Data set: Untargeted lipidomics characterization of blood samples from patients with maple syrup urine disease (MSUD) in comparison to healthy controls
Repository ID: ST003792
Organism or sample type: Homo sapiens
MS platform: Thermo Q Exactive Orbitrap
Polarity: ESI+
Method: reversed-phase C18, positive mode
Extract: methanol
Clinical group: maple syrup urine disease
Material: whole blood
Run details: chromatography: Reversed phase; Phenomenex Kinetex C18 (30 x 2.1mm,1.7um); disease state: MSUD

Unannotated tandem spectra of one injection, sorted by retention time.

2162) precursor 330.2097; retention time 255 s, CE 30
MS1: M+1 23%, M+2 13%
Peak: 51.054 / 73; Peak: 53.942 / 90; Peak: 82.971 / 100; Peak: 188.957 / 94

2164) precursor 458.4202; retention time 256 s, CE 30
Peak: 59.061 / 52; Peak: 82.027 / 14; Peak: 88.113 / 100; Peak: 145.869 / 14

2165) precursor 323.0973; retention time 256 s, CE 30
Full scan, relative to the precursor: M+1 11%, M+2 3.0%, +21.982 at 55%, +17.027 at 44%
Peak: 96.862 / 95; Peak: 112.070 / 88; Peak: 112.956 / 96; Peak: 131.893 / 95; Peak: 136.032 / 91; Peak: 226.951 / 100

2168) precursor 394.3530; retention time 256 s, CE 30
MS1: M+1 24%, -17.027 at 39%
Peak: 64.979 / 29; Peak: 88.112 / 36; Peak: 89.060 / 100; Peak: 92.053 / 31; Peak: 193.057 / 34; Peak: 195.122 / 54; Peak: 209.117 / 49; Peak: 338.838 / 41

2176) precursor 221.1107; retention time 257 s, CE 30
Peak: 64.024 / 9; Peak: 92.120 / 9; Peak: 108.148 / 10; Peak: 113.024 / 42; Peak: 125.024 / 11; Peak: 161.044 / 27; Peak: 178.883 / 9; Peak: 179.960 / 10; Peak: 221.110 / 100

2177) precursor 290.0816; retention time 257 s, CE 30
Peak: 117.086 / 10; Peak: 154.164 / 12; Peak: 169.086 / 10; Peak: 176.885 / 10; Peak: 187.978 / 21; Peak: 205.988 / 100; Peak: 218.988 / 10

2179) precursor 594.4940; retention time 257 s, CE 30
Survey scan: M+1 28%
Peak: 54.991 / 61; Peak: 89.060 / 100; Peak: 125.067 / 72; Peak: 386.999 / 83

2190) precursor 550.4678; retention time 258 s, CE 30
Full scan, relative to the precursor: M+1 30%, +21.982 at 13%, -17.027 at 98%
Peak: 89.060 / 100; Peak: 133.086 / 89; Peak: 236.767 / 96; Peak: 355.307 / 83

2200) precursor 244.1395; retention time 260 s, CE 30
Peak: 101.009 / 22; Peak: 103.133 / 16; Peak: 119.019 / 100; Peak: 137.030 / 28; Peak: 142.035 / 41; Peak: 160.046 / 22; Peak: 161.066 / 84; Peak: 179.076 / 49; Peak: 226.181 / 20

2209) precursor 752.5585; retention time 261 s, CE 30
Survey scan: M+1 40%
Peak: 69.637 / 41; Peak: 88.113 / 100; Peak: 91.555 / 53; Peak: 255.660 / 53; Peak: 271.587 / 61; Peak: 493.653 / 58

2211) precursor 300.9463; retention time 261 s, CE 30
Peak: 62.061 / 47; Peak: 88.113 / 78; Peak: 111.044 / 48; Peak: 129.054 / 87; Peak: 136.940 / 100; Peak: 298.869 / 51

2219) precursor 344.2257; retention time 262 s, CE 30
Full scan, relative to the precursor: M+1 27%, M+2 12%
Peak: 140.143 / 4; Peak: 240.230 / 5; Peak: 241.236 / 6; Peak: 284.295 / 100
